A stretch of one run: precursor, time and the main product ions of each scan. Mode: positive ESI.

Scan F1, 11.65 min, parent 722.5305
117.0950 ... 50
380.2494 ... 65
389.2529 ... 68
409.2706 ... 93
438.2903 ... 88
438.7921 ... 48
447.2958 ... 87
467.3117 ... 100
467.8134 ... 47
496.3322 ... 90
496.8335 ... 45
505.3357 ... 69
525.3541 ... 62
554.3743 ... 51
563.3771 ... 62
621.4183 ... 63
679.4601 ... 76
720.8289 ... 65

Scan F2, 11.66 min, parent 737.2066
117.0953 ... 89
389.2521 ... 75
402.2613 ... 68
409.2695 ... 82
431.2838 ... 98
433.2799 ... 64
438.2908 ... 98
447.2942 ... 70
460.3051 ... 100
467.3112 ... 97
489.3229 ... 93
496.3322 ... 83
518.3442 ... 67
547.3653 ... 63
563.3792 ... 68
621.4191 ... 65
679.4606 ... 72
723.4875 ... 71

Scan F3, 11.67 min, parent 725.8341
117.0952 ... 4
380.2487 ... 5
389.2530 ... 5
409.2698 ... 6
438.2906 ... 8
438.7925 ... 3
447.2945 ... 6
467.3108 ... 8
467.8136 ... 4
496.3331 ... 7
496.8348 ... 4
505.3359 ... 6
525.3532 ... 6
525.8541 ... 4
563.3772 ... 5
621.4192 ... 5
679.4605 ... 6
725.8339 ... 100

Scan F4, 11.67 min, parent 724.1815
117.0949 ... 55
175.1366 ... 48
380.2494 ... 60
389.2535 ... 71
409.2695 ... 84
438.2898 ... 100
447.2944 ... 92
467.3118 ... 95
467.8135 ... 47
496.3322 ... 80
505.3364 ... 76
525.3535 ... 63
525.8522 ... 40
554.3734 ... 44
563.3772 ... 68
621.4185 ... 83
679.4599 ... 88
721.1622 ... 41

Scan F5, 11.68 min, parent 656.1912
117.0947 ... 4
175.1356 ... 4
395.2512 ... 4
424.2721 ... 4
439.2826 ... 4
453.2934 ... 4
475.3075 ... 3
482.3146 ... 4
505.3290 ... 4
519.3390 ... 3
540.3614 ... 4
562.3682 ... 4
569.3777 ... 3
652.6832 ... 6
652.9413 ... 6
653.1870 ... 4
653.4346 ... 4
656.1915 ... 100

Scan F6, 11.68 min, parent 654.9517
117.0952 ... 41
175.1365 ... 39
388.2429 ... 37
419.2613 ... 48
424.2729 ... 65
431.2821 ... 50
439.2773 ... 38
453.2936 ... 45
482.3153 ... 43
511.3370 ... 51
526.3447 ... 38
548.3629 ... 43
621.4168 ... 56
651.4266 ... 38
652.4367 ... 72
652.6895 ... 100
652.9372 ... 92
653.4271 ... 42

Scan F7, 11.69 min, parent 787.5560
117.0944 ... 100
175.1357 ... 70
409.2685 ... 57
417.2678 ... 60
438.2916 ... 68
467.3123 ... 80
475.3097 ... 91
504.3300 ... 70
525.3517 ... 62
533.3484 ... 55
563.3800 ... 59
621.4174 ... 65
679.4594 ... 58
737.5016 ... 69
740.1761 ... 83
740.5119 ... 99
784.2020 ... 65
784.5361 ... 84

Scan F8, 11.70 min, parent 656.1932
117.0948 ... 4
175.1372 ... 4
395.2519 ... 4
409.2675 ... 3
431.2821 ... 3
438.2903 ... 4
446.2885 ... 4
447.2889 ... 3
453.2958 ... 3
467.3112 ... 4
468.3048 ... 3
482.3174 ... 4
496.3305 ... 3
511.3399 ... 4
525.3549 ... 3
540.3588 ... 3
598.4024 ... 3
656.1926 ... 100

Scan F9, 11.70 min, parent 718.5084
117.0949 ... 84
175.1371 ... 72
186.1283 ... 46
233.1786 ... 42
380.2495 ... 53
389.2545 ... 80
409.2708 ... 72
438.2932 ... 95
447.2957 ... 100
467.3119 ... 97
496.3339 ... 86
505.3373 ... 76
525.3530 ... 70
554.3752 ... 52
563.3786 ... 87
621.4196 ... 71
679.4634 ... 87
714.9816 ... 41

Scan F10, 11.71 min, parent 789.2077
117.0955 ... 4
157.1249 ... 3
175.1373 ... 3
409.2705 ... 4
417.2683 ... 4
438.2923 ... 4
446.2873 ... 4
467.3127 ... 4
475.3091 ... 5
504.3291 ... 5
533.3491 ... 3
562.3725 ... 3
679.4638 ... 3
725.5001 ... 3
737.5062 ... 4
740.1763 ... 4
740.5104 ... 4
789.2098 ... 100

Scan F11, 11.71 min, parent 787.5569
99.0843 ... 71
117.0962 ... 100
157.1262 ... 80
175.1368 ... 64
233.1784 ... 76
409.2708 ... 67
417.2668 ... 68
446.2889 ... 74
447.2918 ... 78
475.3117 ... 97
496.3303 ... 69
504.3302 ... 70
533.3523 ... 65
591.3958 ... 68
737.5105 ... 74
740.1731 ... 67
740.5093 ... 83
784.5295 ... 66

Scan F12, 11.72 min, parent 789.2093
117.0951 ... 5
388.2446 ... 3
409.2697 ... 3
417.2665 ... 4
438.2932 ... 3
446.2896 ... 6
447.2941 ... 3
467.3131 ... 4
475.3069 ... 4
496.3344 ... 3
504.3307 ... 4
505.3354 ... 4
533.3534 ... 3
562.3714 ... 3
563.3795 ... 3
679.4614 ... 3
737.5079 ... 3
789.2104 ... 100

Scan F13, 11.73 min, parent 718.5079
117.0953 ... 83
175.1368 ... 70
186.1280 ... 46
233.1784 ... 40
380.2495 ... 54
389.2553 ... 73
409.2707 ... 80
438.2914 ... 100
447.2957 ... 97
467.3130 ... 91
496.3332 ... 83
505.3369 ... 93
525.3533 ... 61
554.3760 ... 50
563.3802 ... 70
621.4193 ... 79
679.4627 ... 85
714.9834 ... 44

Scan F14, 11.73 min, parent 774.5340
117.0953 ... 4
175.1369 ... 5
389.2549 ... 4
409.2694 ... 4
419.2618 ... 4
438.2882 ... 5
453.2964 ... 5
467.3120 ... 4
496.3341 ... 4
511.3391 ... 6
679.4599 ... 4
725.5023 ... 12
725.8337 ... 11
726.1686 ... 7
726.5044 ... 4
754.8516 ... 4
755.1872 ... 5
774.5333 ... 100

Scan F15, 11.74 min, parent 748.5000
725.5012 ... 82
725.8358 ... 100
726.1678 ... 70
726.5051 ... 37
726.8394 ... 16
727.1691 ... 4
744.8397 ... 12
745.1795 ... 13
745.5121 ... 7
745.8444 ... 6

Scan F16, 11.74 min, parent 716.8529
117.0953 ... 42
175.1370 ... 31
380.2511 ... 38
389.2533 ... 37
409.2703 ... 45
438.2906 ... 54
447.2949 ... 57
467.3099 ... 44
496.3312 ... 48
505.3374 ... 36
525.3548 ... 31
563.3799 ... 35
621.4230 ... 26
679.4645 ... 33
714.4798 ... 70
714.7293 ... 100
714.9810 ... 91
715.2285 ... 49

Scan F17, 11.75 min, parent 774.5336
99.0852 ... 4
117.0957 ... 4
175.1373 ... 4
395.2557 ... 4
424.2751 ... 4
438.2908 ... 5
453.2968 ... 5
467.3113 ... 4
482.3189 ... 5
496.3316 ... 4
505.3359 ... 4
511.3388 ... 4
525.3550 ... 4
725.5005 ... 10
725.8362 ... 10
726.1699 ... 7
737.5047 ... 4
774.5340 ... 100

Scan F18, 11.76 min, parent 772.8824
175.1365 ... 40
409.2732 ... 49
424.2760 ... 44
438.2931 ... 47
447.2939 ... 37
453.2967 ... 44
467.3129 ... 33
482.3180 ... 53
511.3377 ... 45
679.4628 ... 33
709.4718 ... 37
725.5009 ... 87
725.8384 ... 100
726.1668 ... 61
737.5022 ... 41
769.5307 ... 53
769.8584 ... 44
770.1959 ... 41

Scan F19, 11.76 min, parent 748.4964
725.5009 ... 89
725.8335 ... 100
726.1687 ... 66
726.5049 ... 32
726.8354 ... 16
727.1680 ... 5
744.8443 ... 15
745.1820 ... 16
745.5123 ... 10
745.8483 ... 8
746.1807 ... 5

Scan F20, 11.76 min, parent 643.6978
89.0641 ... 32
117.0963 ... 32
133.0903 ... 42
402.2627 ... 41
409.2630 ... 34
424.2714 ... 40
438.2886 ... 43
439.2894 ... 36
460.3044 ... 45
467.3123 ... 35
496.3316 ... 38
525.3553 ... 55
547.3677 ... 39
640.4112 ... 100
640.9200 ... 64
641.4232 ... 92
641.6853 ... 83
641.9208 ... 62

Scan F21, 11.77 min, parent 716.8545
117.0956 ... 36
175.1370 ... 27
380.2497 ... 35
389.2529 ... 35
409.2685 ... 38
438.2900 ... 41
447.2952 ... 51
467.3125 ... 44
496.3304 ... 36
505.3362 ... 40
525.3565 ... 23
563.3776 ... 29
621.4191 ... 28
679.4660 ... 30
714.4785 ... 71
714.7279 ... 100
714.9815 ... 79
715.2292 ... 48

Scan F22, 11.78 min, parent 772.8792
117.0951 ... 71
175.1368 ... 43
395.2544 ... 47
409.2734 ... 39
419.2648 ... 41
424.2744 ... 53
453.2967 ... 47
467.3124 ... 48
482.3176 ... 63
511.3361 ... 51
540.3571 ... 45
569.3820 ... 43
621.4208 ... 45
709.4699 ... 42
725.4987 ... 83
725.8367 ... 100
726.1722 ... 68
769.8563 ... 40

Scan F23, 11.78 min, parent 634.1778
87.0476 ... 3
157.1275 ... 3
158.9682 ... 5
226.9573 ... 26
405.2478 ... 3
409.2694 ... 4
424.2788 ... 3
453.2980 ... 4
475.3080 ... 5
496.3246 ... 4
548.3517 ... 5
577.3782 ... 3
630.6689 ... 7
630.9274 ... 8
631.1758 ... 5
631.4073 ... 15
632.4058 ... 6
634.1765 ... 100

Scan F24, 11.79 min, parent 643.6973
133.0910 ... 35
380.2483 ... 39
409.2725 ... 32
431.2823 ... 46
433.2798 ... 29
447.2924 ... 36
454.2890 ... 35
460.3039 ... 34
467.3177 ... 33
496.3334 ... 52
497.3322 ... 32
525.3575 ... 30
640.4116 ... 75
640.9140 ... 100
641.4268 ... 69
641.6823 ... 70
641.9307 ... 58
642.1797 ... 31

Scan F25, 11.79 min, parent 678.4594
117.0961 ... 17
175.1385 ... 11
380.2473 ... 9
417.2579 ... 11
438.2910 ... 15
439.2833 ... 11
467.3143 ... 15
467.8062 ... 9
496.3294 ... 13
525.3513 ... 20
547.3713 ... 10
554.3746 ... 14
591.3984 ... 8
621.4184 ... 12
665.4492 ... 9
667.4478 ... 9
675.4464 ... 9
678.4561 ... 100

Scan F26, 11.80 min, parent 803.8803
117.0940 ... 8
175.1373 ... 5
226.9546 ... 6
409.2681 ... 4
438.2896 ... 4
467.3138 ... 5
497.3231 ... 6
497.8258 ... 4
526.3502 ... 5
584.3911 ... 5
679.4650 ... 4
725.5050 ... 9
725.8376 ... 9
726.1664 ... 6
737.5054 ... 4
738.5212 ... 4
795.5465 ... 4
803.8839 ... 100

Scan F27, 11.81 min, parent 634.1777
87.0507 ... 4
90.9800 ... 5
158.9676 ... 11
226.9541 ... 24
432.2732 ... 3
439.2766 ... 3
446.2809 ... 3
467.3120 ... 4
482.3153 ... 4
496.3289 ... 6
551.3450 ... 3
554.3695 ... 4
609.3782 ... 3
630.9181 ... 3
631.1795 ... 4
631.4047 ... 7
632.4083 ... 6
634.1764 ... 100

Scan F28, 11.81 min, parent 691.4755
99.0849 ... 17
117.0943 ... 22
177.1173 ... 19
233.1782 ... 19
468.3022 ... 32
490.3130 ... 21
525.3447 ... 25
525.8550 ... 25
526.3434 ... 22
562.3755 ... 26
563.3674 ... 17
584.3870 ... 18
591.3864 ... 23
688.9614 ... 85
689.2106 ... 100
689.4575 ... 87
689.7137 ... 64
691.4719 ... 37

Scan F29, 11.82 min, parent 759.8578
117.0949 ... 5
186.1269 ... 4
380.2480 ... 4
389.2537 ... 4
409.2687 ... 4
431.2823 ... 4
433.2820 ... 4
438.2892 ... 6
447.2925 ... 4
460.3076 ... 6
467.3090 ... 5
489.3185 ... 5
518.3436 ... 5
679.4645 ... 4
740.1743 ... 11
740.5072 ... 13
740.8457 ... 8
759.8571 ... 100

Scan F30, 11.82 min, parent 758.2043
117.0953 ... 26
175.1372 ... 21
433.2762 ... 20
438.2944 ... 20
447.2922 ... 23
460.3060 ... 18
467.3094 ... 29
489.3222 ... 23
505.3336 ... 18
621.4175 ... 20
737.5044 ... 23
740.1727 ... 32
740.5078 ... 31
754.8485 ... 68
755.1846 ... 100
755.5184 ... 78
755.8532 ... 42
756.4932 ... 19

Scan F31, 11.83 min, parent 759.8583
117.0951 ... 5
175.1361 ... 5
402.2598 ... 6
431.2852 ... 6
438.2915 ... 5
447.2962 ... 4
460.3041 ... 5
467.3114 ... 7
489.3240 ... 5
496.3313 ... 5
518.3462 ... 4
518.8494 ... 4
563.3768 ... 4
665.4453 ... 4
740.1760 ... 6
740.5105 ... 9
740.8430 ... 6
759.8577 ... 100

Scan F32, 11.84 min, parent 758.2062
117.0952 ... 55
175.1379 ... 39
402.2633 ... 43
409.2704 ... 46
433.2753 ... 41
460.3008 ... 36
467.3144 ... 41
489.3242 ... 52
496.3368 ... 38
518.3460 ... 47
723.4887 ... 38
737.5061 ... 40
740.1766 ... 41
740.5091 ... 49
754.8513 ... 87
755.1846 ... 100
755.5205 ... 85
755.8527 ... 49

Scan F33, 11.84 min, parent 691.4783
99.0846 ... 27
117.0960 ... 43
175.1383 ... 28
226.9561 ... 23
389.2493 ... 22
438.2905 ... 25
438.7950 ... 25
446.2847 ... 33
490.3192 ... 24
496.8298 ... 24
519.3336 ... 24
526.3492 ... 25
562.3762 ... 24
688.4733 ... 24
688.9594 ... 96
689.2076 ... 81
689.4646 ... 100
689.7103 ... 37

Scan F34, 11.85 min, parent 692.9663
89.0635 ... 5
117.0948 ... 7
175.1362 ... 8
439.2782 ... 5
453.2939 ... 7
468.3011 ... 7
475.3129 ... 7
504.3315 ... 6
533.3456 ... 6
540.8555 ... 6
554.3771 ... 5
591.3887 ... 5
621.4118 ... 6
650.4270 ... 5
679.4577 ... 8
689.4564 ... 13
689.7094 ... 6
692.9655 ... 100

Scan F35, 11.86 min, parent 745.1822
409.2679 ... 10
438.2904 ... 7
447.2958 ... 7
467.3118 ... 7
467.8126 ... 6
496.3333 ... 9
505.3386 ... 5
525.3545 ... 7
621.4198 ... 6
679.4620 ... 6
725.5022 ... 48
725.8352 ... 54
726.1694 ... 35
726.5045 ... 16
726.8391 ... 5
737.5034 ... 7
741.5098 ... 9
745.1844 ... 100

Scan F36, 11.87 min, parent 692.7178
117.0947 ... 6
133.0913 ... 4
157.1266 ... 4
175.1379 ... 5
417.2711 ... 5
467.3109 ... 6
468.3021 ... 4
496.3280 ... 5
497.3182 ... 6
497.8289 ... 4
505.3320 ... 5
525.3571 ... 5
584.3870 ... 5
613.4106 ... 5
689.2162 ... 8
689.4546 ... 9
689.7172 ... 5
692.7177 ... 100

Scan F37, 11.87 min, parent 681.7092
117.0954 ... 4
417.2654 ... 5
432.2697 ... 5
438.2857 ... 5
461.2892 ... 5
468.3042 ... 7
504.3342 ... 6
525.8535 ... 4
526.3417 ... 5
533.3521 ... 4
667.1962 ... 5
667.4365 ... 5
677.9583 ... 6
678.2065 ... 19
678.4565 ... 20
678.7074 ... 13
678.9554 ... 7
681.7097 ... 100

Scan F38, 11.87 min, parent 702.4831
117.0942 ... 54
133.0896 ... 50
157.1238 ... 43
175.1359 ... 54
226.9543 ... 100
380.2481 ... 51
395.2522 ... 44
409.2695 ... 44
438.2892 ... 55
467.3113 ... 85
554.3720 ... 60
679.4587 ... 43
681.9545 ... 52
682.2106 ... 54
698.9592 ... 88
699.4630 ... 79
699.9719 ... 50
702.4824 ... 97

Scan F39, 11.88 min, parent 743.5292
117.0947 ... 7
175.1372 ... 7
409.2699 ... 9
438.2903 ... 9
447.2934 ... 7
467.3111 ... 11
496.3326 ... 8
505.3324 ... 7
621.4254 ... 7
725.5008 ... 34
725.8357 ... 35
726.1685 ... 16
737.5042 ... 7
740.1766 ... 66
740.5099 ... 100
740.8446 ... 63
741.1777 ... 33
741.5121 ... 12

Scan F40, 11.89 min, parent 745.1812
380.2496 ... 5
389.2521 ... 6
409.2702 ... 6
438.2910 ... 8
447.2954 ... 7
467.3121 ... 9
496.3359 ... 6
505.3373 ... 5
525.3506 ... 6
554.3762 ... 5
621.4202 ... 6
679.4619 ... 5
725.4999 ... 23
725.8349 ... 30
726.1720 ... 16
726.5046 ... 7
737.5013 ... 6
745.1813 ... 100

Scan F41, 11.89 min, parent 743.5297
117.0951 ... 13
389.2541 ... 12
409.2698 ... 15
438.2892 ... 17
447.2937 ... 15
467.3130 ... 18
496.3315 ... 14
525.3550 ... 13
679.4622 ... 13
725.4984 ... 39
725.8356 ... 36
726.1693 ... 17
737.5051 ... 14
740.1751 ... 80
740.5099 ... 100
740.8436 ... 78
741.1796 ... 40
741.5120 ... 15

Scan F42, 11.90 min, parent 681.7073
117.0950 ... 4
410.2632 ... 4
438.2964 ... 4
439.2847 ... 4
475.3036 ... 5
504.3291 ... 4
526.3421 ... 4
541.3459 ... 4
562.3714 ... 4
569.3835 ... 4
577.3860 ... 4
599.3922 ... 4
667.2040 ... 4
678.2056 ... 12
678.4521 ... 12
678.7087 ... 5
679.4573 ... 6
681.7085 ... 100

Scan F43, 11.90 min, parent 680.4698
89.0645 ... 22
99.0843 ... 17
117.0949 ... 18
417.2638 ... 20
438.2891 ... 22
467.3089 ... 18
482.3201 ... 19
504.3258 ... 20
526.3495 ... 17
591.3950 ... 23
677.4124 ... 94
677.7043 ... 17
677.9554 ... 36
678.2049 ... 100
678.4455 ... 61
678.7056 ... 30
678.9582 ... 26
680.4642 ... 25

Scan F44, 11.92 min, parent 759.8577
117.0950 ... 4
373.2404 ... 3
402.2612 ... 4
409.2710 ... 4
431.2835 ... 5
433.2812 ... 3
438.2901 ... 5
447.2956 ... 3
460.3049 ... 5
467.3127 ... 4
489.3251 ... 5
496.3335 ... 4
505.3360 ... 3
518.3447 ... 4
525.3555 ... 3
547.3636 ... 4
621.4179 ... 3
759.8576 ... 100

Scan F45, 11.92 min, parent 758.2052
117.0949 ... 100
175.1375 ... 58
402.2623 ... 69
409.2688 ... 62
431.2797 ... 83
433.2821 ... 60
447.2945 ... 65
460.3036 ... 96
467.3123 ... 90
489.3206 ... 90
491.3199 ... 65
496.3330 ... 77
518.3475 ... 76
525.3538 ... 61
621.4229 ... 63
665.4467 ... 67
679.4581 ... 58
737.5013 ... 77

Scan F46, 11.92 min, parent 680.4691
87.0491 ... 19
117.0952 ... 32
133.0906 ... 23
402.2597 ... 23
417.2711 ... 18
424.2721 ... 25
438.2906 ... 20
496.8284 ... 19
540.3593 ... 18
570.3775 ... 21
620.4115 ... 22
677.4153 ... 100
677.7196 ... 27
677.9529 ... 47
678.2072 ... 75
678.4110 ... 42
678.4530 ... 72
678.7111 ... 27

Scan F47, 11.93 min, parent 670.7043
388.2447 ... 4
403.2513 ... 4
467.3100 ... 4
475.3115 ... 5
496.3308 ... 5
497.3246 ... 5
504.3321 ... 5
511.3387 ... 4
533.3524 ... 4
562.3716 ... 5
655.9370 ... 4
667.2011 ... 16
667.4490 ... 20
667.6990 ... 14
667.7847 ... 5
667.9484 ... 5
668.2017 ... 5
670.7040 ... 100

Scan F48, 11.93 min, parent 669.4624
175.1375 ... 14
226.9553 ... 23
388.2429 ... 14
417.2682 ... 14
431.2807 ... 12
446.2910 ... 13
475.3158 ... 15
482.3163 ... 17
656.4510 ... 13
665.9567 ... 69
666.2107 ... 79
666.4573 ... 89
666.7112 ... 56
666.9503 ... 77
667.2021 ... 100
667.4491 ... 87
667.6996 ... 61
667.9576 ... 21

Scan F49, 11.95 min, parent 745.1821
117.0952 ... 4
380.2484 ... 4
389.2549 ... 5
409.2695 ... 6
438.2913 ... 8
438.7928 ... 4
447.2954 ... 6
467.3127 ... 8
467.8132 ... 5
496.3337 ... 8
505.3373 ... 5
525.3547 ... 6
621.4183 ... 5
679.4609 ... 5
725.5012 ... 5
725.8345 ... 5
737.4996 ... 6
745.1825 ... 100

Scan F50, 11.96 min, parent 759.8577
117.0951 ... 4
402.2624 ... 4
409.2702 ... 3
431.2835 ... 4
433.2794 ... 3
438.2920 ... 4
460.3044 ... 5
467.3119 ... 4
489.3253 ... 4
496.3312 ... 3
505.3370 ... 3
518.3442 ... 4
547.3648 ... 3
563.3783 ... 3
679.4595 ... 3
723.4869 ... 3
737.5031 ... 3
759.8580 ... 100

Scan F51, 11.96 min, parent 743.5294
117.0952 ... 47
380.2487 ... 47
389.2530 ... 48
409.2706 ... 69
438.2914 ... 79
447.2946 ... 70
467.3104 ... 78
496.3328 ... 76
505.3368 ... 56
525.3531 ... 63
554.3749 ... 42
563.3759 ... 46
621.4186 ... 52
679.4619 ... 60
737.5025 ... 71
740.1761 ... 48
740.5065 ... 100
740.8453 ... 52

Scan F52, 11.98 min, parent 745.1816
117.0953 ... 4
380.2480 ... 5
389.2525 ... 4
409.2693 ... 6
438.2909 ... 8
447.2942 ... 6
467.3105 ... 8
467.8122 ... 4
496.3332 ... 7
496.8327 ... 4
505.3354 ... 5
525.3533 ... 6
554.3743 ... 5
563.3771 ... 4
621.4185 ... 5
679.4617 ... 5
737.5025 ... 6
745.1817 ... 100

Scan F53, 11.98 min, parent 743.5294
117.0952 ... 50
175.1366 ... 56
380.2497 ... 53
389.2532 ... 61
409.2704 ... 90
438.2911 ... 94
447.2942 ... 82
467.3122 ... 100
467.8128 ... 53
496.3314 ... 96
505.3365 ... 63
525.3539 ... 75
554.3746 ... 56
563.3772 ... 57
621.4202 ... 72
679.4615 ... 70
737.5052 ... 86
740.5056 ... 95

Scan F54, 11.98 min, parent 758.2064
117.0951 ... 86
175.1375 ... 74
380.2497 ... 59
389.2547 ... 57
402.2627 ... 58
409.2709 ... 71
431.2837 ... 83
438.2923 ... 100
447.2964 ... 70
460.3048 ... 74
467.3091 ... 76
489.3245 ... 71
496.3324 ... 57
505.3351 ... 67
518.3459 ... 63
525.3528 ... 73
679.4583 ... 63
737.5030 ... 60

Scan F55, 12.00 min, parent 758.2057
117.0945 ... 65
175.1363 ... 61
389.2540 ... 64
402.2609 ... 59
409.2694 ... 62
431.2812 ... 76
433.2799 ... 62
438.2906 ... 97
447.2943 ... 59
460.3032 ... 60
467.3116 ... 84
489.3232 ... 100
496.3301 ... 55
505.3357 ... 54
518.3455 ... 62
547.3665 ... 58
723.4874 ... 54
737.5038 ... 56

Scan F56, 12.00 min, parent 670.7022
117.0944 ... 4
405.2509 ... 3
417.2721 ... 3
432.2695 ... 4
438.2874 ... 3
446.2832 ... 3
467.3062 ... 3
482.3185 ... 5
490.3155 ... 4
504.3290 ... 4
511.3363 ... 3
540.3572 ... 3
548.3577 ... 3
593.3845 ... 3
667.2037 ... 8
667.4530 ... 8
667.7001 ... 5
670.7015 ... 100

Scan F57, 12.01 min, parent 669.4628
99.0850 ... 21
157.1245 ... 17
158.9680 ... 19
226.9548 ... 34
431.2816 ... 17
438.2871 ... 17
447.2853 ... 18
453.2941 ... 24
467.3112 ... 21
504.3243 ... 17
665.9582 ... 77
666.2103 ... 87
666.4590 ... 100
666.7044 ... 46
666.9507 ... 54
667.1963 ... 54
667.4492 ... 54
667.6978 ... 25

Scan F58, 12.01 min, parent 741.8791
117.0950 ... 43
175.1373 ... 36
380.2495 ... 54
389.2534 ... 63
409.2708 ... 84
438.2903 ... 93
438.7910 ... 44
447.2945 ... 69
467.3112 ... 100
467.8130 ... 44
496.3330 ... 82
505.3359 ... 59
525.3542 ... 67
554.3745 ... 51
563.3798 ... 47
621.4195 ... 54
679.4614 ... 62
737.5034 ... 74

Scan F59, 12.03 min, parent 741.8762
117.0951 ... 52
380.2477 ... 48
389.2530 ... 56
409.2694 ... 87
438.2901 ... 85
438.7910 ... 41
447.2939 ... 72
467.3110 ... 100
467.8131 ... 48
496.3315 ... 87
496.8330 ... 47
505.3348 ... 48
525.3527 ... 75
554.3739 ... 59
563.3780 ... 54
621.4170 ... 60
679.4598 ... 64
737.5033 ... 80

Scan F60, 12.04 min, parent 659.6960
117.0939 ... 3
417.2645 ... 4
453.2940 ... 4
475.3100 ... 4
482.3198 ... 5
496.3329 ... 4
504.3321 ... 3
525.3510 ... 3
526.3413 ... 4
533.3468 ... 5
540.3644 ... 4
591.3972 ... 3
621.4078 ... 4
656.1884 ... 8
656.4355 ... 10
656.6910 ... 3
656.9418 ... 5
659.6951 ... 100

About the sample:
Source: Mus musculus
Mass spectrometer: impact
Extract: 50% methanol
Time: day 17 post-infection
Material: feces
Latitude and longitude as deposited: 32.84 N, 117.26 W
Infection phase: post
Treatment: uninfected control
Method: LC-MS C18 positive ESI, maXis Impact
Health: healthy
Accession: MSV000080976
